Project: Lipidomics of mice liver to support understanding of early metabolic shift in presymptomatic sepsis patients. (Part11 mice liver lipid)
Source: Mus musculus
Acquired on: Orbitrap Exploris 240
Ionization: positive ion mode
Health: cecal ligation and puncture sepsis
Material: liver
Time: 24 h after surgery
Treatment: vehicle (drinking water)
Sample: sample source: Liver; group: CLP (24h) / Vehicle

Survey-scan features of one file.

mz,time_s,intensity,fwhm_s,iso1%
833.949,802,5.0e5,3,-
909.239,802,5.0e5,6,90
974.126,802,4.3e5,8,-
777.236,802,4.1e5,5,-
864.642,802,3.6e5,5,-
590.549,802,3.6e5,4,-
1241.918,802,3.5e5,5,-
808.478,802,3.1e5,5,-
1227.658,802,3.1e5,5,-
817.488,802,3.1e5,5,-
795.430,802,3.0e5,5,-
799.341,802,2.9e5,4,-
802.632,802,1.8e6,6,52
1100.267,802,1.4e6,5,104
772.581,802,1.1e6,13,47
1195.222,802,5.9e5,26,101
775.574,802,5.7e5,10,-
824.278,802,4.9e5,8,111
812.709,802,4.0e5,4,-
790.084,802,3.9e5,4,-
759.452,802,3.7e5,5,-
850.260,802,3.5e5,8,-
846.624,802,3.4e5,5,-
848.512,802,2.9e5,6,-
786.602,803,1.8e6,3,48
1134.253,803,1.3e6,7,-
748.622,803,7.9e5,6,55
840.650,803,7.4e5,6,64
1072.234,803,7.2e5,5,104
830.607,803,5.9e5,18,-
997.342,803,4.3e5,7,-
1139.253,803,4.0e5,5,-
998.290,803,3.8e5,8,-
1000.289,803,3.3e5,8,-
1140.341,803,2.8e5,4,-
600.538,803,2.8e5,3,-
1162.283,803,2.5e5,5,-
927.489,803,2.4e5,5,-
1241.669,803,2.4e5,6,150
1126.085,803,2.3e5,6,-
780.591,804,9.6e5,3,53
1192.316,804,9.1e5,5,55
614.551,804,7.7e5,4,43
1190.316,804,6.6e5,6,107
662.572,804,5.6e5,5,51
1009.153,804,5.0e5,4,-
822.640,804,4.7e5,4,-
1008.746,804,4.7e5,5,65
762.563,804,4.6e5,7,-
586.520,804,4.5e5,5,-
1051.155,804,4.3e5,5,44
1086.248,804,4.3e5,5,107
1256.430,804,3.3e5,4,88
760.222,804,3.0e5,3,-
541.463,804,3.0e5,3,-
1076.233,804,2.5e5,3,-
1009.352,804,2.4e5,3,-
862.636,804,2.4e5,3,-
725.831,804,1.9e5,5,-
804.591,804,1.9e6,5,49
523.451,804,5.0e5,4,-
1020.759,804,3.8e5,7,-
1020.558,804,3.8e5,5,-
563.444,804,3.6e5,3,-
1285.949,804,3.3e5,3,-
1270.938,804,3.1e5,5,-
683.501,804,3.0e5,7,-
666.578,804,2.9e5,3,-
1032.366,804,2.9e5,7,-
1256.182,804,2.7e5,7,-
733.980,804,2.2e5,7,-
843.965,804,2.1e5,4,-
820.604,804,2.0e5,5,-
350.892,804,1.9e5,13,-
853.136,804,1.8e5,5,-
744.206,805,6.9e5,3,74
1032.167,805,4.1e5,5,-
686.441,805,4.0e5,22,-
1020.358,805,3.2e5,6,-
742.271,805,2.9e5,3,-
915.881,805,2.3e5,3,-
665.493,805,2.2e5,3,-
872.484,805,1.8e5,4,122
863.311,805,1.6e5,6,-
924.270,806,9.3e5,5,85
866.665,806,6.4e5,5,48
1043.775,806,4.3e5,5,-
862.976,806,4.3e5,5,-
1031.966,806,4.2e5,6,-
649.517,806,3.5e5,3,-
1008.950,806,3.0e5,5,-
1043.374,806,2.9e5,3,-
1300.209,806,2.3e5,5,-
750.708,806,2.3e5,8,-
1271.188,806,2.1e5,7,-
1300.460,806,1.7e5,3,-
758.854,806,3.1e5,3,-
1067.191,806,2.5e5,5,-
882.656,806,2.4e5,4,-
1299.959,806,2.4e5,5,-
1055.583,806,2.3e5,5,-
836.618,806,2.1e5,5,-
1054.981,806,2.1e5,7,-
223.064,806,1.7e5,10,-
774.636,807,1.1e6,7,47
1078.801,807,3.9e5,5,-
368.425,807,3.5e5,21,-
1066.791,807,3.4e5,6,-
1043.574,807,3.3e5,5,-
1066.992,807,2.7e5,5,-
1055.385,807,2.6e5,5,-
1090.409,807,2.6e5,5,-
759.144,807,2.5e5,3,-
1078.601,807,2.4e5,5,-
911.345,807,2.2e5,5,110
901.839,807,2.2e5,5,-
1329.231,807,2.1e5,5,-
892.166,807,1.9e5,6,-
1314.469,807,1.7e5,5,98
1055.183,808,3.0e5,7,-
1090.207,808,2.9e5,5,-
758.998,808,2.6e5,4,-
891.997,808,2.5e5,3,-
767.434,808,2.0e5,6,-
1055.783,808,1.9e5,3,-
911.845,808,1.8e5,3,-
1079.002,808,1.6e5,3,-
602.549,808,5.6e5,4,39
580.567,808,5.4e5,5,46
1090.009,808,4.0e5,3,-
701.409,808,3.9e5,20,-
1102.016,808,3.0e5,3,-
848.271,808,3.0e5,10,81
911.513,808,2.9e5,5,-
1101.817,808,2.7e5,6,-
783.873,808,2.7e5,3,-
808.891,808,2.6e5,3,-
930.692,808,2.4e5,3,128
1101.616,808,2.3e5,5,-
562.556,808,2.3e5,3,-
653.656,808,2.1e5,3,-
930.860,808,2.0e5,5,-
921.017,808,2.0e5,5,-
882.156,808,1.9e5,5,165
783.730,808,1.9e5,6,-
1358.250,808,1.7e5,5,-
1343.742,808,1.6e5,4,117
447.346,808,1.6e5,8,-
1012.267,809,1.9e6,4,99
786.307,809,1.1e6,4,76
1026.283,809,1.1e6,4,95
989.188,809,7.6e5,4,97
1005.166,809,7.2e5,4,91
800.455,809,2.6e5,3,-
1113.626,809,2.5e5,4,-
792.452,809,2.2e5,5,-
1176.292,809,2.1e5,5,86
891.831,809,1.9e5,3,-
628.564,809,1.9e5,3,-
606.583,809,1.9e5,3,-
554.176,809,1.8e5,10,-
1401.783,809,1.8e5,5,-
1089.808,809,1.8e5,4,-
940.367,809,1.7e5,4,-
902.173,809,1.7e5,4,-
967.212,810,3.9e5,3,97
850.669,810,3.5e5,6,54
1078.399,810,3.2e5,7,-
950.205,810,2.6e5,6,-
800.313,810,2.4e5,4,-
1113.224,810,2.2e5,4,-
1125.032,810,2.0e5,5,-
800.743,810,1.9e5,5,-
816.896,810,1.8e5,5,-
1118.223,810,1.8e5,4,86
572.437,810,1.6e5,10,-
1078.198,810,1.6e5,5,-
569.433,810,7.7e5,7,37
1148.050,810,2.8e5,3,-
798.637,810,2.3e5,5,-
1159.658,810,2.3e5,5,-
1136.843,810,2.2e5,6,-
1125.235,810,2.1e5,3,-
784.016,810,1.9e5,4,-
825.330,810,1.8e5,5,-
1124.834,810,1.7e5,4,-
940.534,810,1.6e5,5,-
1387.275,810,1.6e5,3,-
824.653,811,1.2e6,7,54
576.535,811,6.9e5,5,38
730.575,811,5.0e5,6,52
629.512,811,4.8e5,4,45
624.557,811,4.5e5,4,40
1148.250,811,4.0e5,3,-
959.713,811,3.0e5,4,68
475.415,811,2.5e5,5,-
792.164,811,2.3e5,6,-
1136.441,811,2.1e5,5,-
645.486,811,2.0e5,3,-
591.555,811,1.9e5,5,-
817.040,811,1.8e5,4,-
1136.643,811,1.7e5,5,-
952.301,811,9.6e5,4,77
980.333,811,5.2e5,3,95
817.191,811,4.3e5,4,-
862.286,811,2.9e5,3,-
946.199,811,2.8e5,3,91
228.105,811,2.3e5,13,-
220.935,811,2.2e5,9,-
484.384,811,2.1e5,11,-
828.649,811,1.9e5,8,-
258.098,811,1.9e5,10,-
808.749,811,1.8e5,6,-
1159.858,811,1.7e5,3,-
930.221,811,1.7e5,3,-
1148.651,811,1.6e5,3,-
940.699,811,1.6e5,5,-
702.214,811,1.6e5,8,-
614.551,812,1.8e6,4,44
563.444,812,1.7e6,4,37
523.451,812,1.5e6,5,37
714.604,812,1.3e6,4,56
728.619,812,9.9e5,4,49
600.536,812,7.4e5,5,47
541.462,812,6.9e5,5,45
969.732,812,3.3e5,6,-
742.633,812,3.2e5,3,49
267.211,812,3.2e5,3,-
979.395,812,2.6e5,3,-
1160.059,812,2.3e5,3,-
945.200,812,2.1e5,3,-
586.520,813,7.6e5,5,44
579.417,813,5.7e5,3,47
665.461,813,2.5e5,12,-
556.442,813,1.9e5,10,-
278.893,813,1.7e5,8,-
1222.338,813,1.7e5,8,-
464.374,813,1.6e5,10,-
1013.266,813,1.6e6,3,-
995.349,813,1.6e6,3,85
994.347,813,1.6e6,3,-
1015.264,813,9.0e5,3,-
1007.344,813,5.9e5,3,-
338.342,813,5.1e5,27,26
712.585,813,4.0e5,3,-
916.680,813,3.9e5,3,-
1058.257,813,3.0e5,6,-
1060.255,813,2.7e5,5,-
834.603,813,2.5e5,9,-
1011.355,813,2.5e5,3,-
807.609,813,2.4e5,5,-
537.535,813,2.1e5,11,-
683.500,813,1.9e5,3,-
717.542,813,1.8e5,3,-
1022.379,814,1.7e6,3,89
1008.352,814,8.7e5,3,-
989.244,814,7.5e5,3,-
1039.320,814,6.7e5,3,-
1005.166,814,5.4e5,3,-
1026.379,814,4.8e5,3,-
558.422,814,1.6e5,8,-
722.528,815,1.6e6,66,-
1038.322,815,6.2e5,3,-
890.662,815,6.1e5,3,-
836.168,815,1.1e6,3,-
780.590,815,9.5e5,5,75
897.635,815,9.3e5,5,52
826.668,815,8.1e5,5,80
1139.251,815,4.8e5,7,-
933.635,815,4.7e5,5,-
893.625,815,4.5e5,5,-
971.642,815,4.3e5,5,-
920.641,815,4.0e5,3,-
610.625,815,3.5e5,16,-
528.411,815,3.1e5,10,-
903.654,816,1.3e6,5,87
1173.339,816,1.0e6,3,-
1113.287,816,9.2e5,4,-
359.029,816,9.2e5,3,-
355.070,816,7.4e5,5,-
836.622,816,6.4e5,4,-
426.320,816,6.3e5,5,-
299.062,816,6.1e5,5,-
782.567,816,5.9e5,6,-
844.646,816,5.3e5,6,-
304.300,816,4.9e5,5,-
760.582,816,4.8e5,6,-
811.609,816,4.7e5,7,63
825.624,817,1.9e6,3,59
1168.257,817,1.5e6,4,-
1167.257,817,9.5e5,5,-
822.657,817,8.2e5,3,153
1194.222,817,6.3e5,6,-
810.151,817,6.2e5,3,-
759.569,817,6.0e5,5,-
227.450,817,5.4e5,4,-
285.009,817,5.3e5,5,-
965.625,817,4.5e5,5,-
413.312,817,4.0e5,5,-
936.750,817,3.7e5,8,-
978.760,817,3.5e5,12,-
625.237,817,3.3e5,14,-
790.631,817,1.5e6,5,56
1187.352,817,1.3e6,6,-
877.638,817,9.0e5,5,69
871.621,817,6.6e5,5,67
463.131,817,2.3e5,11,-
1378.157,818,1.1e6,3,-
693.565,818,8.7e5,3,-
838.629,818,7.8e5,6,85
928.268,818,6.0e5,3,-
982.330,818,5.2e5,2,-
1250.283,818,4.8e5,6,109
814.284,819,1.3e6,3,62
664.457,819,1.3e6,62,-
313.274,819,4.6e5,6,-
1195.312,819,2.6e5,5,-
1134.254,819,1.9e6,9,97
614.571,819,1.1e6,3,-
1190.319,819,8.8e5,4,117
628.588,819,6.2e5,3,-
1162.280,819,4.7e5,3,99
952.301,819,4.5e5,3,-
651.532,819,3.2e5,3,-
642.597,819,2.2e5,5,-
999.290,819,1.8e5,9,-
684.240,820,5.3e5,3,-
843.667,820,4.2e5,6,-
685.240,820,3.9e5,3,66
830.643,820,3.4e5,3,59
706.496,820,2.1e5,21,-
1186.018,820,1.1e6,3,84
742.281,820,7.8e5,3,-
1133.274,820,4.2e5,3,-
1132.273,820,3.2e5,3,-
964.779,820,2.8e5,21,-
742.633,820,2.4e5,3,-
297.082,820,1.9e5,16,-
743.282,821,6.2e5,3,66
782.607,821,4.7e5,3,-
1442.257,821,3.4e5,5,141
798.698,821,2.0e5,3,-
992.812,821,1.9e5,14,-
639.660,821,1.7e5,9,-
640.588,822,1.6e6,4,43
654.604,822,1.3e6,4,48
1212.034,822,1.2e6,3,79
577.518,822,6.9e5,3,39
668.617,822,4.9e5,5,50
1386.193,822,4.9e5,6,136
595.530,822,4.3e5,4,37
756.591,822,3.7e5,4,58
679.482,822,2.4e5,3,-
884.711,822,1.8e5,6,-
701.525,822,1.6e5,14,-
680.480,822,1.7e6,60,49
1262.050,822,9.5e5,3,99
665.461,822,3.7e5,36,-
339.289,822,3.4e5,7,-
686.551,822,2.9e5,4,-
331.248,822,1.9e5,15,-
675.471,822,1.7e5,3,-
710.395,822,1.6e5,15,-
523.451,823,1.0e6,6,39
674.608,823,8.7e5,5,43
718.634,823,7.4e5,4,45
541.462,823,6.1e5,5,35
892.679,823,5.6e5,5,57
1312.067,823,5.1e5,3,86
341.305,823,4.1e5,4,-
660.593,823,3.6e5,4,40
951.324,823,3.3e5,3,-
950.323,823,3.3e5,3,-
267.211,823,3.0e5,7,-
613.462,823,2.9e5,4,-
729.498,823,2.9e5,5,-
639.475,823,2.8e5,7,53
735.514,823,2.2e5,3,-
1268.039,823,2.1e5,3,-
611.185,823,1.9e5,8,-
978.354,823,1.7e5,3,-
1353.207,824,9.1e5,3,114
1296.143,824,7.3e5,3,91
1352.206,824,6.7e5,3,-
645.543,824,6.3e5,3,44
688.584,824,6.1e5,4,56
551.482,824,1.8e5,9,-
514.395,824,1.7e5,32,-
1238.048,824,1.6e5,3,-
693.568,824,1.2e6,4,39
866.663,824,5.4e5,5,49
653.572,824,2.2e5,3,-
1324.173,824,1.7e5,3,-
834.606,824,1.6e5,13,-
952.301,825,1.2e6,4,80
980.333,825,8.9e5,4,91
688.611,825,3.6e5,3,-
710.518,825,3.4e5,53,59
828.649,825,2.2e5,8,-
621.546,825,1.6e5,3,-
